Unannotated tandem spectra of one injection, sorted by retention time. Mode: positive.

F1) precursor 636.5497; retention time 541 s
161.0955   188, 203.1037   230, 217.1610   52, 219.1000   102, 259.1714   39, 261.1465   44, 266.2837   57, 267.2856   45, 275.1593   92, 276.1671   43,
276.1790   47, 369.3923   77, 473.3987   459, 521.4469   56, 529.4589   999, 545.4560   381, 546.4578   153, 601.5472   46, 618.6392   164, 618.6658   52,
619.5405   51, 619.6169   43

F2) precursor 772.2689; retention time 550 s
147.0678   24, 184.0776   23, 207.0323   55, 221.0822   159, 225.0410   12, 281.0513   71, 295.1039   134, 355.0702   16, 369.1200   120, 443.1315   21,
443.1493   22, 665.3992   9, 712.1487   7, 736.1406   7, 755.2389   9, 755.2577   37, 755.6025   13, 766.8487   7, 769.7789   7, 772.2718   999

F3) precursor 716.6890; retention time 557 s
59.0631   197, 601.5145   14, 601.5381   6, 714.4272   6, 716.6880   999

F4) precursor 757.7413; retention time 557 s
55.0569   5, 83.0872   17, 100.1127   256, 337.2408   60, 338.2439   52, 397.2918   7, 398.2868   7, 696.5853   8, 697.5890   155, 757.7422   999

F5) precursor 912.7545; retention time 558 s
255.0817   19, 277.2127   22, 575.4909   12, 575.5280   33, 591.5013   38, 597.4822   18, 597.5020   10, 599.4951   71, 601.5182   107, 603.5304   20,
613.4789   177, 615.4985   223, 617.5109   14, 639.4984   33, 641.5053   12, 819.5073   15, 833.5365   28, 849.5891   13, 877.7189   90, 895.7385   430,
909.8518   13, 912.7464   999

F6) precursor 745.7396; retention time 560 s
88.0756   21, 88.1132   502, 184.0676   8, 184.0853   8, 185.0825   8, 604.5379   63, 604.5563   71, 630.5566   30, 680.6027   15, 685.4922   21,
685.6215   31, 727.6002   37, 745.7460   999

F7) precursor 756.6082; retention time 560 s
184.0731   9, 337.2387   170, 360.3527   12, 397.2849   13, 397.2989   14, 416.3119   10, 500.5060   5, 636.5709   7, 696.5850   360, 721.5934   6,
756.6019   999

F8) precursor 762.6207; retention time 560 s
263.2365   46, 463.3767   354, 465.3935   999, 467.4109   162, 489.3921   261, 491.4080   518, 493.4227   53, 517.4226   397, 519.4384   431, 521.4497   28,
545.4548   623, 547.4702   437, 573.4865   299, 575.5010   406, 601.5165   243, 680.6221   266, 727.6253   42, 745.6354   219, 760.2231   31

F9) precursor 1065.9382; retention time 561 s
149.0160   85, 149.0248   154, 279.1644   32, 391.2826   999, 391.3179   137, 408.3106   38, 640.6021   96, 640.6175   400, 640.6406   383, 675.6707   460,
1047.1243   184

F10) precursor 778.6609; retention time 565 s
164.9848   17, 179.0047   17, 193.0162   41, 209.0101   32, 221.0465   181, 237.0428   25, 461.2917   88, 473.3313   307, 477.2761   14, 489.3076   14,
579.5192   13, 701.5783   34, 713.5660   55, 725.6110   117, 731.5858   35, 743.6204   942, 743.7366   15, 760.6337   13, 760.6555   32, 761.6149   30,
761.6418   99, 778.6578   999

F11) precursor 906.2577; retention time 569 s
147.0643   10, 207.0318   8, 221.0835   42, 266.9955   8, 281.0522   29, 295.1022   5, 326.9701   5, 341.0138   57, 355.0688   103, 369.1133   6,
400.9793   8, 415.0341   15, 429.0859   167, 503.1077   14, 577.1234   6, 651.1304   9, 821.6568   17, 871.7471   6, 889.2277   21, 903.3876   19,
906.2524   999

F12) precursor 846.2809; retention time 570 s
88.1125   14, 147.0651   26, 207.0318   56, 221.0564   8, 221.0851   171, 281.0494   66, 295.1006   118, 295.1154   51, 355.0746   13, 369.1206   165,
369.1544   14, 443.1459   40, 517.1508   13, 661.6061   26, 744.6230   12, 759.5728   12, 786.6760   52, 829.2498   43, 829.2846   22, 829.6431   12,
844.0457   8, 846.2858   999

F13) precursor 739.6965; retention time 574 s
239.2382   27, 439.3800   263, 440.3800   402, 465.3916   573, 466.3953   999, 467.4075   179, 468.4126   286, 493.4212   211, 494.4287   528, 495.4406   115,
496.4430   221, 521.4532   304, 522.4570   783, 523.4710   156, 524.4747   426, 549.4872   113, 550.4876   410, 551.4993   26, 552.5043   72, 577.5194   103,
578.5191   427, 722.6240   45

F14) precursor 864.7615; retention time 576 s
311.2406   13, 519.4375   115, 521.4426   13, 543.4441   10, 547.4694   28, 549.4865   119, 551.5023   77, 563.4597   23, 565.4761   150, 567.4387   25,
573.4828   42, 575.4993   21, 577.5170   155, 591.4953   372, 593.5060   38, 601.5117   16, 619.5233   34, 647.4905   20, 829.7274   27, 847.6708   17,
847.7281   143, 864.7549   999

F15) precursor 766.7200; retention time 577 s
466.3952   323, 467.4030   621, 468.4104   999, 469.4136   707, 491.4094   248, 492.4114   780, 493.4143   909, 494.4291   251, 495.4252   280, 519.4405   134,
520.4419   442, 521.4446   659, 523.4564   141, 547.4703   139, 548.4720   489, 549.4774   853, 550.4896   212, 551.4945   296, 576.5063   456, 577.5069   869,
578.5237   146, 579.5250   238

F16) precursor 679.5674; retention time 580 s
195.0794   16, 199.0766   251, 213.0962   10, 223.0690   10, 241.0845   517, 255.1367   189, 259.0991   14, 297.1483   488, 353.2100   512, 353.2433   32,
511.3780   227, 511.4100   10, 567.4368   388, 567.4756   32, 581.5227   17, 623.3385   13, 623.5019   999, 679.5684   286

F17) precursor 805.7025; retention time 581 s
59.0635   485, 413.2844   61, 414.2559   135, 414.2749   61, 519.4496   219, 522.4488   204, 525.4514   159, 551.4677   70, 573.4807   48, 573.5247   167,
576.5115   72, 605.5120   49, 745.4708   108, 745.6169   353, 787.5026   84, 787.6670   56, 787.7858   56, 795.6523   999

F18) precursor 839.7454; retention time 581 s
263.1650   48, 524.4767   51, 547.4758   76, 548.4688   138, 551.5005   228, 552.5075   506, 577.5220   48, 578.5203   135, 579.5316   42, 580.5491   74,
605.5289   49, 606.5431   136, 624.5037   43, 757.6248   446, 762.5038   698, 774.5442   490, 779.5916   47, 791.5311   63, 792.5309   112, 792.5601   135,
804.5688   42, 839.7470   999

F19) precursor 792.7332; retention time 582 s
492.4177   180, 493.4205   334, 494.4265   472, 495.4297   777, 496.4437   455, 497.4443   415, 517.4246   239, 518.4249   822, 519.4302   999, 520.4459   213,
521.4440   239, 546.4558   253, 547.4581   366, 548.4716   103, 573.4857   152, 574.4912   454, 575.4901   976, 576.5040   421, 577.5040   841, 603.5244   147,
757.6591   109, 775.6678   451

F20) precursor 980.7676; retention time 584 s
281.0484   63, 291.2298   76, 341.0177   29, 342.0239   18, 347.2581   21, 355.0674   63, 356.0633   18, 415.0320   24, 429.0924   70, 430.0826   60,
503.1092   54, 504.1118   49, 655.4908   130, 821.6612   24, 822.6584   139, 895.7327   21, 898.7005   60, 945.7108   22, 945.8027   20, 960.6768   15,
963.7230   999, 980.7642   414

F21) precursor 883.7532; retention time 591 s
59.0631   37, 543.4449   14, 570.4499   7, 578.5181   14, 798.6581   471, 798.7005   48, 823.5894   19, 839.7267   17, 866.6925   17, 873.6927   126,
883.7478   999

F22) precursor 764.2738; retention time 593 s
102.1278   508, 184.0723   100, 519.4349   252, 577.5765   177, 579.5112   266, 579.5333   934, 616.1692   244, 617.1782   999, 617.2119   61

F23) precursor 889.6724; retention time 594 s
88.1132   114, 89.1166   13, 495.4401   9, 520.4392   9, 522.4492   6, 548.4639   17, 548.4841   6, 575.4876   6, 575.5113   17, 576.5178   12,
589.4702   5, 590.3855   5, 597.5023   9, 601.5256   13, 602.5189   29, 604.5403   7, 616.4180   5, 630.5367   8, 823.6607   18, 823.7035   8,
872.7905   6, 889.6732   999

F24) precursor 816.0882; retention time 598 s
184.0703   999

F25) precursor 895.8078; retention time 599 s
287.2364   61, 311.2570   55, 337.2698   63, 547.4683   80, 548.4724   109, 573.4852   556, 574.4880   999, 575.5010   118, 576.5035   227, 595.4727   80,
596.4737   174, 597.4828   255, 598.4879   517, 599.4984   142, 600.5021   323, 602.5190   92, 622.4911   79, 623.5007   124, 624.5035   356, 650.5198   89,
860.7158   95, 878.7283   882

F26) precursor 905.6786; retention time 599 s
102.1296   22, 823.6724   999, 823.7914   14, 905.6820   398

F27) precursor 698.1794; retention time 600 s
521.1370   120, 594.1677   78, 638.1554   999, 638.1874   316, 698.1823   286

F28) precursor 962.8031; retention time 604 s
59.0625   27, 100.1122   50, 599.4761   14, 599.5142   32, 600.5090   29, 800.6645   16, 875.7499   39, 876.6774   22, 876.7291   15, 877.7119   619,
877.7513   71, 877.7834   28, 880.7022   22, 902.7027   24, 902.7316   216, 904.7377   60, 927.7903   150, 945.7476   17, 945.7888   82, 951.7318   23,
951.7687   17, 962.7984   999

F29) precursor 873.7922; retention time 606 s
261.2201   31, 262.2240   32, 263.2307   30, 550.4800   27, 572.4717   48, 573.4803   167, 574.4862   390, 575.4929   688, 576.5002   916, 577.5062   457,
578.5112   404, 597.4843   43, 598.4911   198, 599.4923   525, 600.4969   625, 601.5093   164, 602.5126   163, 603.5226   39, 604.5282   32, 628.5199   31,
838.7181   94, 856.7355   999

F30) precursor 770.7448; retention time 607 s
239.2352   15, 467.3999   20, 467.4231   17, 468.4121   83, 469.4140   86, 495.4403   267, 496.4397   999, 497.4481   878, 523.4692   133, 524.4741   498,
525.4777   575, 551.5033   88, 552.5078   341, 553.5118   563, 580.5400   21, 581.5386   49

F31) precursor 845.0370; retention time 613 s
313.2691   155, 509.4111   198, 509.4461   247, 523.4611   250, 545.4507   409, 547.4679   999, 549.4859   616, 549.5276   51, 551.4847   154, 562.5613   208,
571.4669   340, 573.4852   524, 575.5015   552, 601.5129   161, 827.6660   189, 827.6985   63

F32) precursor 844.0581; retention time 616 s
521.4508   103, 523.4752   518, 535.4753   873, 537.4957   420, 549.4826   354, 549.4956   354, 561.5145   214, 563.5029   537, 563.5314   107, 571.4698   325,
601.5167   999, 783.7999   127, 825.7388   520

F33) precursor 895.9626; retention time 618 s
88.1108   437, 89.1128   134, 116.1443   999, 551.4814   887, 551.4997   111, 623.5117   354, 651.5315   120, 860.7382   138, 878.8264   560, 892.9455   564

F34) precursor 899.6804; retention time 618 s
261.2206   50, 263.2359   56, 265.2522   33, 337.2730   36, 339.2885   49, 575.5013   126, 576.5045   213, 578.5187   40, 597.4853   33, 598.4890   66,
599.5003   655, 600.5034   909, 601.5154   694, 602.5183   935, 603.5335   243, 604.5343   420, 625.5162   98, 626.5203   224, 628.5350   69, 864.7482   171,
882.7568   999, 896.9171   71

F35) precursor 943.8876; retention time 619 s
88.1132   999, 89.1161   91, 100.1138   130, 325.2184   62, 940.8447   121

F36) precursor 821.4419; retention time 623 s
151.1458   59, 521.4612   37, 522.4671   219, 523.4649   533, 523.4836   183, 524.4614   73, 524.4818   55, 548.4799   318, 549.4644   206, 549.4913   999,
550.4714   113, 551.5001   263, 577.5019   635, 577.5499   115, 605.5287   39

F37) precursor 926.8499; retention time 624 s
313.2580   85, 314.2555   78, 339.2866   54, 340.2904   59, 576.5009   115, 577.5104   248, 578.5198   416, 579.5234   355, 602.5190   58, 603.5284   179,
604.5362   340, 605.5413   335, 625.5156   186, 626.5219   511, 627.5245   641, 628.5375   117, 629.5396   121, 651.5356   99, 652.5378   437, 653.5374   539,
891.7784   75, 909.7781   999

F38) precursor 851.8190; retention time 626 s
548.4719   29, 549.4839   81, 550.4882   237, 551.4930   429, 552.5001   517, 553.5074   444, 554.5122   309, 575.5042   96, 576.5056   512, 577.5087   999,
578.5124   908, 579.5229   243, 580.5256   211, 604.5405   45, 605.5377   97, 606.5413   92, 834.7479   75, 849.0768   20

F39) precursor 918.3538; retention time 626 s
611.9313   15, 612.8824   160, 613.8885   999, 614.8945   162, 615.8926   11, 915.4151   14, 918.3472   892

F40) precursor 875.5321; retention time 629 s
263.2358   60, 264.2388   27, 265.2502   33, 313.2726   36, 339.2874   28, 551.5005   30, 552.5037   48, 573.4849   64, 574.4873   119, 575.4998   719,
576.5028   921, 577.5145   669, 578.5181   853, 579.5320   32, 580.5317   56, 601.5151   705, 602.5187   999, 603.5325   107, 604.5332   203, 840.7459   91,
858.7581   403, 872.9914   65

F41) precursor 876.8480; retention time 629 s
263.2355   36, 264.2397   31, 265.2492   25, 313.2713   23, 552.5051   31, 553.5067   28, 574.4895   66, 575.5001   354, 576.5050   821, 577.5087   999,
578.5198   757, 579.5225   806, 580.5345   31, 581.5391   31, 601.5170   265, 602.5203   812, 603.5234   976, 604.5371   99, 605.5381   118, 841.7520   61,
859.7627   337, 873.9904   53

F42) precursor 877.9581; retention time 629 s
263.2347   22, 264.2386   27, 552.5043   21, 553.5019   26, 574.4896   34, 575.4976   150, 576.5046   512, 577.5077   920, 578.5143   999, 579.5223   734,
580.5260   586, 581.5364   28, 582.5396   21, 601.5140   76, 602.5203   446, 603.5233   855, 604.5251   811, 605.5371   102, 606.5428   83, 842.7542   55,
860.7614   316, 874.9946   50

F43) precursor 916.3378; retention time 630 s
609.8749   5, 610.8697   48, 611.8770   505, 612.8832   449, 613.8882   190, 614.8929   24, 913.4071   7, 916.3377   999

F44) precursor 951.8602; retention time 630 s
313.2522   93, 314.2572   50, 339.2880   62, 577.5167   78, 578.5186   130, 603.5324   593, 604.5363   999, 628.5383   57, 629.5471   65, 630.5541   164,
649.5203   68, 650.5165   165, 651.5299   295, 652.5343   667, 653.5516   71, 654.5491   172, 677.5504   31, 678.5556   95, 934.7904   682

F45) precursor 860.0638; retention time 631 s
314.2834   72, 563.5095   97, 574.4815   98, 575.4985   391, 576.5063   98, 587.5146   296, 589.5228   198, 601.4881   998, 602.5062   999, 603.5356   900,
604.5416   200, 772.7905   453

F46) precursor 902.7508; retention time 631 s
263.2350   25, 265.2515   25, 339.2891   24, 552.5031   24, 577.5128   96, 578.5211   161, 579.5237   148, 599.5018   77, 600.5051   261, 601.5131   528,
602.5205   863, 603.5251   999, 604.5358   616, 605.5395   701, 606.5519   86, 607.5543   101, 627.5327   47, 628.5361   173, 629.5402   238, 867.7699   106,
885.7791   617, 899.9219   55

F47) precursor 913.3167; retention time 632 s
565.5114   77, 566.5291   38, 591.5355   170, 592.5316   120, 592.5537   80, 608.8566   190, 609.8701   257, 610.8712   220, 611.8868   147, 612.8860   36,
613.5260   33, 614.5298   52, 623.4811   42, 625.5037   41, 626.5117   59, 627.5450   45, 895.7594   44, 896.7530   51, 896.7889   35, 896.8310   35,
905.7575   220, 913.3168   999

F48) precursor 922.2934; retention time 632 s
88.1124   64, 578.5213   41, 633.8624   29, 919.7844   35, 922.3026   999

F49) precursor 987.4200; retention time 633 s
88.1141   41, 102.1259   51, 103.1342   15, 116.1443   63, 565.5181   19, 829.7059   39, 829.7271   116, 905.7531   999, 927.7419   41, 987.4088   168

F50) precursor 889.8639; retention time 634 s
263.2350   26, 265.2503   21, 575.5011   86, 576.5054   160, 577.5182   23, 578.5198   44, 587.5017   47, 588.5038   95, 589.5168   567, 590.5198   999,
591.5325   366, 592.5349   664, 601.5171   321, 602.5202   654, 603.5323   191, 604.5356   396, 615.5324   85, 616.5354   192, 618.5510   43, 854.7627   40,
872.7747   230, 886.9536   35

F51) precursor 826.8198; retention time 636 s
239.2361   14, 523.4696   46, 524.4736   147, 525.4764   144, 551.5009   278, 552.5050   895, 553.5087   999, 579.5355   33, 580.5353   111, 581.5384   149,
824.1580   11

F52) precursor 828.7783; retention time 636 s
239.2305   6, 524.4622   30, 525.4794   39, 526.4738   70, 526.4949   6, 527.4730   34, 527.5006   18, 551.5051   9, 552.5000   119, 553.5095   256,
553.5510   12, 554.5107   405, 555.5170   225, 580.5458   25, 581.5402   29, 581.5676   11, 582.5245   32, 582.5490   52, 582.5897   6, 583.5254   10,
583.5474   16, 828.7839   999

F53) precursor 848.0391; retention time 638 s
549.5214   999, 550.4797   308, 550.5170   743, 565.5159   546, 576.5023   79, 576.5345   525, 577.5170   236, 588.5203   239, 588.5396   398, 589.5154   318,
590.5130   319, 602.5269   724

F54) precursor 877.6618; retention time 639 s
239.2365   25, 247.2413   14, 263.2366   18, 265.2525   50, 266.2559   26, 313.2737   22, 339.2897   22, 340.2918   15, 575.5020   273, 576.5048   418,
577.5156   793, 578.5190   999, 579.5320   234, 580.5346   347, 602.6128   15, 603.5316   607, 604.5355   859, 605.5521   50, 606.5488   109, 842.7659   22,
860.7755   155, 875.0034   56

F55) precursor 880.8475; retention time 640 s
575.5028   20, 576.5046   68, 577.5112   194, 578.5182   473, 579.5235   839, 580.5273   999, 581.5302   657, 582.5436   130, 583.5457   69, 603.5341   41,
604.5372   177, 605.5399   454, 606.5424   651, 607.5457   459, 608.5627   29, 609.5623   25, 863.7836   70, 878.0100   24

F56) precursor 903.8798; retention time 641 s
263.2363   36, 264.2397   17, 265.2517   46, 266.2552   22, 339.2884   36, 340.2921   21, 341.3036   21, 575.5016   32, 576.5051   67, 577.5167   38,
578.5195   68, 601.5151   406, 602.5190   586, 603.5300   694, 604.5337   999, 605.5479   373, 606.5488   515, 629.5484   59, 630.5516   137, 868.7809   54,
886.7900   347, 900.9349   54

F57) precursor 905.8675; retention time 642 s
265.2493   19, 266.2549   16, 340.2910   13, 576.5044   24, 577.5087   23, 578.5163   30, 579.5240   25, 580.5284   19, 601.5167   52, 602.5198   233,
603.5256   546, 604.5319   846, 605.5389   999, 606.5435   945, 607.5543   378, 608.5579   309, 630.5510   22, 631.5527   52, 632.5581   54, 870.7891   30,
888.7976   210, 902.9328   37

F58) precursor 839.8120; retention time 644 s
524.4758   22, 537.4838   222, 538.4870   397, 551.5001   267, 552.5029   532, 565.5160   530, 566.5196   999, 579.5349   126, 580.5356   287, 593.5398   18,
594.5500   85, 837.1142   24

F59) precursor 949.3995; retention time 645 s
88.1141   54, 102.1295   157, 604.5302   65, 612.8856   162, 613.8698   57, 613.8993   89, 644.9391   174, 645.9513   191, 830.7079   95, 864.7387   103,
889.7241   259, 946.7598   91, 949.4061   999

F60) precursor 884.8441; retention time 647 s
240.2664   12, 266.2815   30, 537.5197   97, 563.5349   66, 585.5242   21, 599.5006   399, 600.5049   11, 601.5167   999, 603.5298   33, 611.5341   50,
625.5164   26, 627.5320   523, 628.5338   10, 867.7751   95, 881.9595   18

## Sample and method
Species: Homo sapiens
Material: plasma
Study: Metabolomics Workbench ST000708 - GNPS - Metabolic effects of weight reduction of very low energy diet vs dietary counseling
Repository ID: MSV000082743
